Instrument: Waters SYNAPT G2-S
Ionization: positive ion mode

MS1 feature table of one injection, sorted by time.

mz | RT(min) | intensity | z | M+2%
707.1350 | 21.93 | 1.2e3 | - | -
818.6669 | 21.93 | 9.4e2 | - | -
407.3343 | 21.93 | 6.7e2 | - | -
459.2768 | 21.93 | 5.8e2 | - | -
561.3789 | 21.93 | 4.7e2 | - | -
549.4862 | 21.93 | 4.7e2 | - | -
677.4647 | 21.93 | 3.7e2 | - | -
813.6130 | 22.01 | 8.8e2 | - | -
775.6053 | 22.01 | 7.4e2 | - | -
380.2940 | 22.01 | 7.1e2 | - | -
844.6712 | 22.01 | 7.1e2 | - | -
635.4076 | 22.01 | 6.6e2 | - | -
835.5979 | 22.01 | 6.2e2 | - | -
520.3323 | 22.01 | 5.9e2 | - | -
328.2111 | 22.01 | 5.3e2 | - | -
338.6872 | 22.01 | 5.3e2 | - | -
746.5579 | 22.01 | 5.3e2 | - | -
577.3317 | 22.01 | 4.8e2 | - | -
184.0737 | 22.01 | 4.2e2 | - | -
839.6433 | 22.07 | 8.2e2 | 1 | -
210.1571 | 22.07 | 8.0e2 | - | -
605.3991 | 22.07 | 7.9e2 | - | -
280.1896 | 22.07 | 7.8e2 | - | -
815.6213 | 22.07 | 6.9e2 | - | -
802.6348 | 22.07 | 6.9e2 | - | -
828.6528 | 22.07 | 6.8e2 | - | -
175.1449 | 22.07 | 6.6e2 | - | -
811.5807 | 22.07 | 6.0e2 | - | -
495.2633 | 22.07 | 5.9e2 | - | -
516.5412 | 22.07 | 5.2e2 | - | -
261.1962 | 22.07 | 4.8e2 | - | -
745.5354 | 22.07 | 4.5e2 | - | -
400.9828 | 22.07 | 4.0e2 | - | -
357.2388 | 22.13 | 6.3e2 | - | -
237.1619 | 22.13 | 5.9e2 | - | -
833.5743 | 22.13 | 5.2e2 | - | -
720.5166 | 22.13 | 5.2e2 | - | -
278.1084 | 22.13 | 4.7e2 | - | -
281.0999 | 22.13 | 4.0e2 | - | -
711.2056 | 22.13 | 3.5e2 | - | -
832.6855 | 22.21 | 8.6e2 | 1 | -
428.3722 | 22.21 | 6.2e2 | - | -
842.6544 | 22.21 | 5.6e2 | - | -
666.4202 | 22.21 | 4.4e2 | - | -
415.2777 | 22.21 | 3.6e2 | - | -
829.6731 | 22.27 | 1.0e3 | - | -
459.3075 | 22.27 | 7.8e2 | - | -
567.3264 | 22.27 | 7.5e2 | - | -
665.4566 | 22.27 | 7.1e2 | - | -
734.5270 | 22.27 | 5.7e2 | - | -
790.5894 | 22.27 | 5.3e2 | - | -
251.0468 | 22.27 | 5.1e2 | - | -
379.1366 | 22.27 | 4.5e2 | - | -
403.3586 | 22.27 | 3.8e2 | - | -
252.1702 | 22.35 | 6.9e2 | - | -
774.5924 | 22.35 | 6.7e2 | - | -
848.7669 | 22.35 | 4.9e2 | - | -
223.0638 | 22.35 | 4.9e2 | - | -
796.7336 | 22.35 | 4.6e2 | - | -
846.7022 | 22.41 | 1.4e3 | - | -
837.2385 | 22.41 | 1.1e3 | - | -
395.1710 | 22.41 | 7.3e2 | - | -
520.1361 | 22.41 | 4.8e2 | - | -
335.3399 | 22.41 | 4.6e2 | - | -
331.2085 | 22.49 | 1.8e3 | - | -
817.6693 | 22.49 | 1.8e3 | - | -
349.1826 | 22.49 | 1.1e3 | - | -
237.1983 | 22.49 | 9.4e2 | - | -
788.6196 | 22.49 | 6.1e2 | - | -
787.5815 | 22.49 | 6.1e2 | - | -
393.2075 | 22.49 | 5.9e2 | - | -
813.5928 | 22.49 | 5.7e2 | - | -
689.4807 | 22.49 | 3.9e2 | - | -
801.6294 | 22.55 | 1.0e3 | - | -
745.5489 | 22.55 | 9.1e2 | - | -
835.5894 | 22.55 | 8.5e2 | - | -
753.4690 | 22.55 | 7.6e2 | - | -
775.6193 | 22.55 | 6.4e2 | - | -
250.1874 | 22.55 | 6.3e2 | - | -
719.5230 | 22.55 | 5.5e2 | - | -
212.1638 | 22.55 | 4.9e2 | - | -
389.3936 | 22.55 | 4.7e2 | - | -
500.1572 | 22.55 | 4.2e2 | - | -
706.1371 | 22.61 | 1.4e3 | - | -
836.2238 | 22.61 | 1.1e3 | - | -
614.1857 | 22.61 | 7.0e2 | - | -
706.5020 | 22.61 | 5.6e2 | - | -
329.1929 | 22.61 | 5.4e2 | - | -
355.2175 | 22.61 | 4.9e2 | - | -
116.8913 | 22.61 | 4.2e2 | - | -
696.4343 | 22.61 | 4.0e2 | - | -
816.6399 | 22.69 | 1.0e3 | - | -
759.5538 | 22.69 | 6.9e2 | - | -
323.1290 | 22.69 | 6.0e2 | - | -
325.2088 | 22.69 | 5.9e2 | - | -
290.2067 | 22.69 | 5.6e2 | - | -
181.1337 | 22.69 | 5.1e2 | - | -
348.1864 | 22.69 | 4.9e2 | - | -
632.1134 | 22.69 | 4.0e2 | - | -
213.8475 | 22.69 | 3.6e2 | - | -
